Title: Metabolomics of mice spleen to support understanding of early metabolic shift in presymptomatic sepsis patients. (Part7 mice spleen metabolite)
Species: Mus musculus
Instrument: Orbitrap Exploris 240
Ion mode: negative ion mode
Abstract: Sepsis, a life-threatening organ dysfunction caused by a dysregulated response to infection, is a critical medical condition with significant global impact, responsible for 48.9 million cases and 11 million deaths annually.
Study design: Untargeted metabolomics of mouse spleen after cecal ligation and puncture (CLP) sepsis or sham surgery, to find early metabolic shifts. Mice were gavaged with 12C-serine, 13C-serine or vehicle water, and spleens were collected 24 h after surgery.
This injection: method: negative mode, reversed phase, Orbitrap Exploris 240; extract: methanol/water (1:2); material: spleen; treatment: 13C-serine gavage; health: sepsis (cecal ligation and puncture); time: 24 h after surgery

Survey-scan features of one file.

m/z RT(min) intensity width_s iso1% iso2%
453.226 6.17 1.8e5 3 - -
814.422 6.17 1.4e5 3 - -
402.150 6.17 1.3e5 6 - -
145.051 6.17 1.3e5 4 - -
573.753 6.17 1.2e5 3 - -
324.134 6.17 1.2e5 5 - -
518.320 6.17 1.2e5 2 - -
669.336 6.17 6.2e4 3 - -
142.051 6.18 3.4e5 3 - -
148.044 6.18 3.2e5 3 - -
495.283 6.18 2.5e5 2 - -
783.474 6.18 2.0e5 3 - -
713.376 6.18 2.0e5 3 - -
336.157 6.18 1.6e5 3 - -
849.447 6.18 1.5e5 3 - -
782.406 6.18 9.4e4 3 - -
362.978 6.18 7.4e4 3 - -
784.412 6.18 6.8e4 4 - -
496.221 6.18 6.6e4 3 - -
117.056 6.18 6.0e4 3 - -
471.225 6.19 4.4e5 3 - -
426.171 6.19 4.4e5 3 - -
554.147 6.19 4.3e5 2 49 -
590.124 6.19 4.2e5 2 - -
365.044 6.19 3.3e5 3 25 48
370.002 6.19 2.6e5 3 16 45
620.134 6.19 2.4e5 3 - -
335.034 6.19 2.3e5 3 - -
746.421 6.19 1.9e5 3 - -
432.153 6.19 1.9e5 2 - -
303.096 6.19 1.9e5 3 - -
494.274 6.19 1.6e5 3 - -
325.005 6.19 1.5e5 3 - -
889.443 6.19 1.4e5 3 45 -
538.236 6.19 1.3e5 3 56 -
359.974 6.19 1.2e5 3 - -
391.981 6.19 1.1e5 3 - -
349.102 6.19 1.0e5 3 - -
376.037 6.19 9.8e4 3 - -
360.042 6.19 9.7e4 3 - -
360.981 6.19 8.3e4 3 - -
775.325 6.19 8.1e4 3 141 -
493.234 6.19 7.6e4 3 - -
747.265 6.19 6.8e4 3 - -
337.034 6.19 6.8e4 3 - -
361.971 6.19 6.6e4 3 - -
236.106 6.19 6.3e4 3 - -
164.072 6.19 6.1e4 2 - -
399.189 6.20 4.4e5 3 - -
354.007 6.20 4.0e5 3 - -
584.158 6.20 3.7e5 3 - -
568.299 6.20 2.1e5 3 28 -
333.107 6.20 1.9e5 3 - -
338.149 6.20 1.9e5 5 15 37
389.984 6.20 1.7e5 3 - -
355.015 6.20 1.6e5 3 - -
542.283 6.20 1.6e5 2 - -
356.004 6.20 1.4e5 3 - -
463.217 6.20 1.3e5 3 - -
484.197 6.20 1.1e5 3 - -
433.032 6.20 9.5e4 3 - -
390.992 6.20 9.1e4 3 - -
562.214 6.20 9.1e4 3 - -
511.217 6.20 9.0e4 3 - -
400.013 6.20 7.9e4 3 - -
601.768 6.20 7.9e4 3 - -
319.039 6.20 7.0e4 3 - -
348.178 6.20 6.6e4 3 - -
401.094 6.20 6.6e4 3 - -
392.988 6.20 6.5e4 3 - -
173.082 6.20 6.2e4 4 - -
129.056 6.21 4.6e5 3 6 -
386.155 6.21 3.8e5 3 - -
316.152 6.21 2.9e5 3 - -
514.214 6.21 2.5e5 3 - -
392.183 6.21 2.2e5 3 - -
436.197 6.21 2.2e5 3 - -
259.130 6.21 1.9e5 3 - -
747.369 6.21 1.8e5 3 39 -
416.165 6.21 1.7e5 4 20 -
400.220 6.21 1.0e5 3 - -
641.400 6.21 9.6e4 3 - -
567.298 6.21 7.4e4 3 - -
470.310 6.21 7.0e4 3 - -
470.226 6.21 6.6e4 2 - -
330.167 6.23 1.6e5 3 - -
450.221 6.23 1.1e5 3 - -
380.146 6.23 9.6e4 3 - -
362.176 6.23 7.2e4 3 - -
790.390 6.24 3.5e5 3 46 -
225.897 6.24 3.0e5 6 - -
501.218 6.24 2.9e5 3 21 -
423.202 6.24 1.9e5 3 - -
331.141 6.24 1.5e5 3 - -
402.149 6.24 1.2e5 4 - -
302.172 6.24 1.2e5 5 - -
322.118 6.24 1.0e5 3 - -
373.209 6.24 9.7e4 3 - -
387.225 6.24 9.3e4 3 - -
400.134 6.24 9.1e4 3 - -
450.150 6.24 8.0e4 4 - -
425.198 6.24 6.7e4 3 - -
444.197 6.25 3.1e5 3 21 -
366.180 6.25 2.8e5 3 - -
406.050 6.25 2.3e5 3 25 -
322.141 6.25 1.7e5 3 - -
375.121 6.25 1.6e5 3 - -
396.021 6.25 1.3e5 3 - -
387.189 6.25 1.3e5 3 - -
376.209 6.25 9.8e4 3 - -
553.300 6.25 9.0e4 5 25 -
275.104 6.25 8.9e4 3 - -
347.034 6.25 7.8e4 3 - -
382.175 6.25 6.8e4 3 - -
391.199 6.25 6.7e4 3 - -
368.177 6.25 6.5e4 3 - -
805.925 6.26 3.3e5 3 88 -
341.183 6.26 2.1e5 4 - -
308.138 6.26 1.1e5 5 - -
315.096 6.26 8.3e4 3 - -
100.934 6.27 4.6e5 9 - -
135.902 6.27 2.9e5 6 - -
814.349 6.27 2.8e5 3 46 -
129.936 6.27 2.6e5 7 - -
525.268 6.27 1.9e5 3 25 -
644.305 6.27 1.7e5 3 - -
458.299 6.27 1.4e5 3 - -
429.236 6.27 1.0e5 3 - -
777.861 6.27 7.9e4 3 - -
578.295 6.27 7.3e4 3 - -
127.870 6.27 6.7e4 7 - -
158.082 6.27 6.4e4 3 - -
414.186 6.28 2.1e5 3 - -
164.072 6.28 1.6e5 3 - -
605.295 6.28 1.4e5 3 - -
301.081 6.28 1.1e5 3 - -
513.341 6.28 9.7e4 3 - -
379.024 6.28 8.6e4 3 - -
344.219 6.29 5.0e5 3 - -
372.214 6.29 4.3e5 3 - -
358.198 6.29 3.4e5 3 - -
102.949 6.29 3.3e5 13 - -
83.152 6.29 1.9e5 3 - -
311.943 6.29 1.8e5 4 - -
387.138 6.29 1.4e5 2 - -
346.162 6.29 1.3e5 2 - -
332.165 6.29 9.0e4 3 - -
464.227 6.29 8.6e4 2 - -
300.193 6.30 4.8e5 4 21 -
778.927 6.30 1.9e5 3 90 -
336.170 6.30 1.2e5 7 - -
298.177 6.30 1.1e5 7 - -
428.288 6.30 9.3e4 3 - -
387.056 6.30 8.6e4 4 - -
481.301 6.31 5.1e5 2 - -
230.153 6.31 4.8e5 3 - -
185.166 6.31 3.0e5 3 - -
370.084 6.31 2.9e5 3 22 62
346.198 6.31 2.8e5 3 - -
515.238 6.31 2.5e5 3 - -
328.073 6.31 2.4e5 4 - -
355.028 6.31 2.4e5 4 - -
536.310 6.31 2.3e5 3 - -
356.018 6.31 2.1e5 4 - -
397.068 6.31 1.9e5 3 - -
556.241 6.31 1.9e5 3 - -
265.133 6.31 1.8e5 3 - -
529.282 6.31 1.5e5 3 - -
415.220 6.31 1.4e5 4 - -
357.025 6.31 1.3e5 4 - -
358.083 6.31 1.1e5 3 - -
546.212 6.31 1.1e5 3 - -
556.298 6.31 9.9e4 3 - -
318.044 6.31 9.7e4 4 - -
118.993 6.31 9.2e4 98 - -
203.087 6.31 8.8e4 3 - -
487.011 6.31 8.6e4 3 - -
407.194 6.31 7.9e4 4 - -
542.999 6.31 7.6e4 3 - -
500.309 6.31 7.3e4 2 - -
357.214 6.31 6.8e4 3 - -
403.219 6.31 6.6e4 2 - -
319.052 6.32 4.1e5 4 - -
512.230 6.32 3.7e5 3 - -
354.021 6.32 3.6e5 4 - -
523.314 6.32 3.0e5 2 - -
475.011 6.32 2.9e5 3 - -
608.367 6.32 2.4e5 2 - -
689.400 6.32 2.1e5 3 43 -
576.226 6.32 2.0e5 3 - -
345.125 6.32 1.9e5 3 - -
365.130 6.32 1.8e5 3 - -
321.049 6.32 1.6e5 3 - -
796.414 6.32 1.1e5 3 - -
596.378 6.32 9.9e4 3 - -
626.223 6.32 9.8e4 3 44 -
314.134 6.32 9.5e4 3 - -
359.114 6.32 9.4e4 3 - -
571.214 6.32 9.0e4 3 - -
442.066 6.32 9.0e4 4 - -
